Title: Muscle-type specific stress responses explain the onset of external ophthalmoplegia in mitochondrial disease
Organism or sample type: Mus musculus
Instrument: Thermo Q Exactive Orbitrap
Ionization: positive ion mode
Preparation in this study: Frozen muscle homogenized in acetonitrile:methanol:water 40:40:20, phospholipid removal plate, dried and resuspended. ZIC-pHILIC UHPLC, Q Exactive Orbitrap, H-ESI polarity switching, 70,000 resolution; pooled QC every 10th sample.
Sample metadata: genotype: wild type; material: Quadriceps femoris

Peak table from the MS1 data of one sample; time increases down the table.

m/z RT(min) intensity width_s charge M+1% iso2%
167.154 0.14 7.4e5 13 1 11 -
82.053 0.20 1.6e6 8 - - -
104.071 0.22 1.0e6 14 - - -
82.053 0.35 1.6e6 12 - - -
104.071 0.35 1.1e6 10 - - -
113.107 0.35 6.2e5 88 - - -
56.050 0.38 1.7e5 110 - - -
58.065 0.54 8.6e4 10 - - -
239.139 0.56 2.1e6 92 1 13 1
241.155 0.56 3.5e5 90 - - -
222.112 0.56 3.3e5 91 1 16 -
193.134 0.56 2.2e5 30 - - -
313.176 0.56 1.7e5 30 - - -
203.223 0.56 1.6e5 85 - - -
261.121 0.56 1.5e5 77 - - -
228.232 0.56 1.3e5 102 - - -
210.170 0.56 1.3e5 105 - - -
212.033 0.56 1.2e5 6 - - -
212.084 0.56 1.0e5 34 - - -
236.073 0.56 8.3e4 75 - - -
262.144 0.56 7.8e4 43 - - -
118.086 0.60 1.9e6 34 - - -
104.071 0.60 1.2e6 10 - - -
74.071 0.60 2.4e5 23 - - -
118.086 0.66 2.0e6 22 - - -
82.053 1.05 1.6e6 8 - - -
104.071 1.05 1.5e6 11 - - -
82.053 1.33 1.6e6 16 - - -
144.982 1.33 1.6e5 95 - - -
100.076 1.35 6.6e5 101 - - -
128.954 1.35 2.2e5 67 - - -
104.071 1.37 1.9e6 21 - - -
256.059 1.39 7.9e4 85 - - -
60.056 1.51 7.8e4 55 - - -
82.053 1.57 1.4e6 6 - - -
256.165 1.57 1.4e5 102 - - -
224.128 1.59 5.1e5 91 - - -
400.244 1.59 7.9e4 73 - - -
323.528 1.69 1.1e5 7 3 48 -
426.321 1.71 1.6e5 9 - - -
